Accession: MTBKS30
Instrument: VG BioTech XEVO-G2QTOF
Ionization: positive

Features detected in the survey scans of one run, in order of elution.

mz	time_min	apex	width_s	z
551.143	2.72	1.5e2	8	-
551.122	2.73	2.5e2	7	-
153.127	2.73	1.3e2	7	-
454.022	2.73	1.2e2	9	-
517.139	2.75	1.7e2	5	-
308.086	2.75	1.5e2	8	-
111.045	2.75	1.3e2	10	-
515.120	2.76	2.4e2	4	1
447.117	2.76	1.6e2	3	-
162.033	2.76	1.4e2	7	-
308.168	2.76	1.2e2	4	-
408.018	2.78	2.5e2	3	-
130.051	2.78	1.9e2	13	-
692.187	2.78	2.5e2	3	-
498.010	2.78	1.2e2	6	-
182.981	2.79	3.1e2	5	-
209.092	2.79	2.8e2	2	-
498.020	2.79	1.2e2	11	-
146.060	2.80	2.9e2	3	-
149.931	2.81	1.6e2	3	-
135.079	2.81	1.3e2	4	-
202.952	2.81	2.4e2	11	-
113.964	2.81	2.0e2	7	-
159.094	2.81	1.9e2	3	-
199.986	2.81	1.5e2	7	-
192.064	2.81	1.3e2	6	-
165.049	2.81	1.2e2	3	-
190.087	2.82	2.1e2	16	-
128.950	2.83	2.7e2	6	-
147.063	2.83	1.5e2	6	-
341.087	2.83	1.5e2	4	-
171.996	2.83	1.4e2	6	-
158.002	2.83	1.2e2	7	-
370.089	2.83	1.2e2	5	-
169.978	2.86	2.9e2	7	-
344.115	2.88	1.6e2	4	-
154.991	2.90	2.2e2	3	-
158.007	2.90	1.5e2	3	-
447.120	2.90	2.0e2	5	-
792.181	2.91	1.5e2	3	-
827.119	2.91	1.3e2	3	-
916.133	2.92	2.3e2	3	-
826.137	2.92	1.5e2	5	-
517.999	2.92	1.4e2	3	-
811.172	2.93	3.6e2	3	-
406.083	2.93	2.5e2	5	-
137.060	2.93	2.2e2	5	-
182.987	2.93	1.8e2	3	-
130.048	2.93	1.4e2	6	-
110.020	2.94	2.5e2	31	-
169.974	2.94	2.1e2	4	-
301.038	2.94	1.9e2	4	-
333.042	2.94	1.6e2	6	-
270.098	2.94	1.5e2	3	-
308.097	2.94	1.4e2	3	-
812.187	2.94	1.3e2	2	-
130.051	2.95	1.8e2	3	-
190.091	2.95	1.8e2	3	-
111.021	2.95	1.8e2	5	-
325.063	2.95	1.2e2	6	-
128.950	2.95	3.2e2	6	-
935.258	2.95	2.0e2	6	-
463.081	2.95	1.4e2	2	-
414.068	2.95	1.2e2	6	-
776.236	2.96	2.6e2	6	-
180.101	2.97	3.8e2	3	-
186.955	2.97	2.1e2	3	-
149.931	3.00	1.3e2	3	-
110.024	3.00	1.3e2	6	-
164.049	3.00	1.2e2	6	-
186.957	3.00	2.8e2	10	-
154.990	3.00	2.2e2	3	-
169.978	3.00	2.1e2	9	-
181.052	3.00	1.6e2	6	-
158.002	3.00	1.6e2	3	-
169.086	3.01	1.3e2	12	-
113.962	3.01	1.3e2	6	-
127.077	3.01	1.2e2	13	-
149.074	3.01	3.1e2	4	-
138.054	3.01	2.6e2	4	-
111.986	3.01	1.2e2	6	-
130.159	3.02	4.0e2	5	-
207.064	3.02	2.1e2	4	-
141.959	3.02	1.8e2	5	-
179.037	3.02	1.4e2	3	-
613.184	3.03	1.3e2	5	-
811.140	3.03	1.2e2	3	-
613.162	3.05	2.8e2	3	-
405.136	3.05	1.5e2	5	-
810.119	3.06	1.6e2	4	-
784.169	3.07	1.6e2	4	-
181.049	3.08	4.0e2	7	-
325.049	3.08	3.0e2	3	-
287.053	3.08	2.6e2	10	-
175.144	3.08	2.3e2	3	-
398.084	3.08	1.8e2	11	-
920.275	3.08	1.6e2	5	-
172.074	3.08	1.5e2	8	-
128.948	3.09	1.7e2	6	-
919.300	3.09	1.3e2	10	-
